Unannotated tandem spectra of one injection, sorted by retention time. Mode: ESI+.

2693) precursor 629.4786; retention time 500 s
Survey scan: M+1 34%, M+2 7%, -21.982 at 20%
- (629.4751,100)
- (545.3866,34)
- (401.0880,35)
- (265.8933,31)
- (214.9155,35)
- (164.9200,73)
- (160.9041,31)
- (107.8981,32)
- (92.9019,29)
- (91.9912,60)
- (50.9019,24)

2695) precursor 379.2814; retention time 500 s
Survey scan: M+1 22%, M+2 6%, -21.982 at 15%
- (379.2810,100)
- (273.1389,16)
- (120.8512,12)
- (102.9328,12)
- (93.0064,12)
- (89.0732,12)

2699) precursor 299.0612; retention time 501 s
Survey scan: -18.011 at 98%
- (299.0618,39)
- (285.0276,100)
- (283.0477,46)
- (268.9960,16)
- (267.0155,8)
- (227.0396,15)
- (141.9254,6)
- (91.0570,15)
- (73.0467,6)

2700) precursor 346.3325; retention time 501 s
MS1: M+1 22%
- (346.3351,100)
- (299.2365,20)
- (298.8669,26)
- (248.2768,21)
- (247.2632,21)
- (121.1004,28)
- (81.0694,26)
- (69.0693,21)
- (67.0543,23)
- (57.0702,21)

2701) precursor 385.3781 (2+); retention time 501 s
- (324.3252,100)

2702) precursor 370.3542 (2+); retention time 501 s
- (370.3532,100)
- (231.8522,17)
- (175.1490,19)
- (162.4844,17)
- (161.1321,40)
- (147.1163,30)
- (142.8190,18)
- (135.1167,23)
- (123.1168,22)
- (109.1009,24)
- (95.0854,30)
- (81.0695,26)
- (71.0855,17)
- (62.9818,35)

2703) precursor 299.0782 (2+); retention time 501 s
- (301.0588,100)
- (285.0274,21)
- (283.0479,12)

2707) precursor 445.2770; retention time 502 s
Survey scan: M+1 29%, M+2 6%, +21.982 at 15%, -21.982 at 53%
- (209.0786,42)
- (195.1068,44)
- (178.1606,44)
- (121.1336,43)
- (116.9680,40)
- (97.9550,37)
- (80.9478,100)
- (66.8959,38)
- (62.9817,51)
- (52.9145,32)

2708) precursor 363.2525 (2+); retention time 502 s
- (292.8626,5)
- (276.2884,5)
- (249.7943,5)
- (241.6357,5)
- (177.9361,5)
- (167.0336,5)
- (164.9200,6)
- (149.0231,100)
- (126.3523,5)
- (122.4819,5)
- (121.2320,5)
- (99.1173,5)
- (75.4062,5)
- (57.0700,98)

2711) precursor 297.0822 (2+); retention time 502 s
- (299.0610,100)
- (283.0298,19)
- (281.0503,11)

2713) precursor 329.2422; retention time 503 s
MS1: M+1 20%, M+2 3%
- (329.2419,100)
- (291.1125,1)
- (255.1191,1)
- (159.9884,1)
- (148.0838,1)
- (144.1286,1)
- (102.9407,1)
- (98.9837,7)
- (91.9910,1)
- (88.9730,1)
- (70.9429,1)
- (66.9036,1)

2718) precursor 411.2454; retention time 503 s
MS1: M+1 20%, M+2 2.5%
- (329.2419,100)
- (104.9922,24)
- (62.9818,4)

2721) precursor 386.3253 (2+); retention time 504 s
- (386.3242,18)
- (325.3286,100)
- (324.3255,9)

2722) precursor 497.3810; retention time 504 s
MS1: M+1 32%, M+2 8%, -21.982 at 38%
- (479.4538,25)
- (421.1966,22)
- (325.3208,40)
- (308.2943,74)
- (307.3082,21)
- (273.1271,18)
- (248.9344,19)
- (215.2107,29)
- (198.1857,100)
- (115.8998,19)
- (91.9986,38)
- (73.9568,16)

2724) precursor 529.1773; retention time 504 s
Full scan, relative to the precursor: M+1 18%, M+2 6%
- (356.8167,57)
- (164.9197,100)
- (163.1236,51)
- (122.0518,49)
- (64.9773,80)

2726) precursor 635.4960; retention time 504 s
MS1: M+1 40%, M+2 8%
- (484.6782,10)
- (329.2415,100)
- (278.7865,8)
- (124.0260,7)
- (62.9268,6)

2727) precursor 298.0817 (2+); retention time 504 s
- (300.0615,100)
- (284.0305,20)
- (282.0509,9)

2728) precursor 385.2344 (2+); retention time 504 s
- (385.2336,6)
- (324.3253,100)

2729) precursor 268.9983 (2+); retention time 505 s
- (186.9957,7)
- (104.9921,100)
- (62.9818,8)

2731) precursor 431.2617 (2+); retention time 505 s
- (404.1113,7)
- (365.6066,7)
- (303.0277,7)
- (208.2468,8)
- (157.8940,8)
- (123.8585,6)
- (123.0411,7)
- (103.3740,7)
- (98.9841,100)
- (81.0646,7)
- (74.9994,7)
- (74.0962,12)
- (68.0532,7)
- (67.8309,7)

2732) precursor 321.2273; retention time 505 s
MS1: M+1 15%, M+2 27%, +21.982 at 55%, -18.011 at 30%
- (208.2267,54)
- (145.0519,57)
- (139.0864,57)
- (98.9839,100)
- (91.9914,68)
- (80.9474,69)

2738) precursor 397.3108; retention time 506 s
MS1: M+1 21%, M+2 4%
- (397.3129,100)
- (379.3138,81)
- (320.7745,31)
- (177.9222,27)
- (171.1492,31)
- (154.1231,53)
- (113.8757,29)
- (54.0740,22)

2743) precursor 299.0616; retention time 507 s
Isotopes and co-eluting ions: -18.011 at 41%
- (299.0624,30)
- (285.0280,100)
- (283.0471,52)
- (268.9966,13)
- (267.0176,9)
- (237.8501,6)
- (205.9805,5)
- (93.0533,5)
- (91.0572,17)
- (73.0467,12)
- (57.0699,5)

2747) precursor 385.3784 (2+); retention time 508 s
- (324.3253,100)
- (287.1255,6)

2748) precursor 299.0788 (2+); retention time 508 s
- (301.0586,100)
- (285.0277,17)
- (283.0472,10)

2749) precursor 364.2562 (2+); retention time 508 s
- (356.8090,6)
- (356.4213,6)
- (306.8502,5)
- (203.0536,5)
- (167.0330,6)
- (164.9215,7)
- (150.0264,50)
- (149.0231,82)
- (124.1032,4)
- (88.1863,4)
- (58.0733,19)
- (57.0700,100)

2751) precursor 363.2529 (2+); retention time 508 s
- (167.0335,6)
- (149.0231,100)
- (57.0700,82)

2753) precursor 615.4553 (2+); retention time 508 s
- (620.6786,17)
- (581.9929,16)
- (272.8609,18)
- (184.3155,18)
- (177.1119,38)
- (172.4176,18)
- (133.3088,16)
- (133.0858,56)
- (110.5018,19)
- (89.0596,100)
- (85.1009,23)

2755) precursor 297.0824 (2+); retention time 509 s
- (299.0611,100)
- (283.0299,20)
- (281.0502,9)

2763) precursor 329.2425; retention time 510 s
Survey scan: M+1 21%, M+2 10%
- (329.2425,100)
- (309.2081,5)
- (257.2807,5)
- (255.1195,12)
- (197.0778,9)
- (183.0633,5)
- (164.9207,12)
- (155.9699,5)
- (137.0569,6)
- (125.8520,5)
- (123.0421,8)
- (121.9778,4)
- (98.9840,77)
- (71.0361,4)

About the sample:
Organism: Homo sapiens
MS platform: Thermo Q Exactive Orbitrap
Treatment: 13C3 serine tracer
Genotype: wild type
Material: lung cancer cells
Method: reversed phase C18, positive mode
Time: 24 hours
Strain: A549
Study: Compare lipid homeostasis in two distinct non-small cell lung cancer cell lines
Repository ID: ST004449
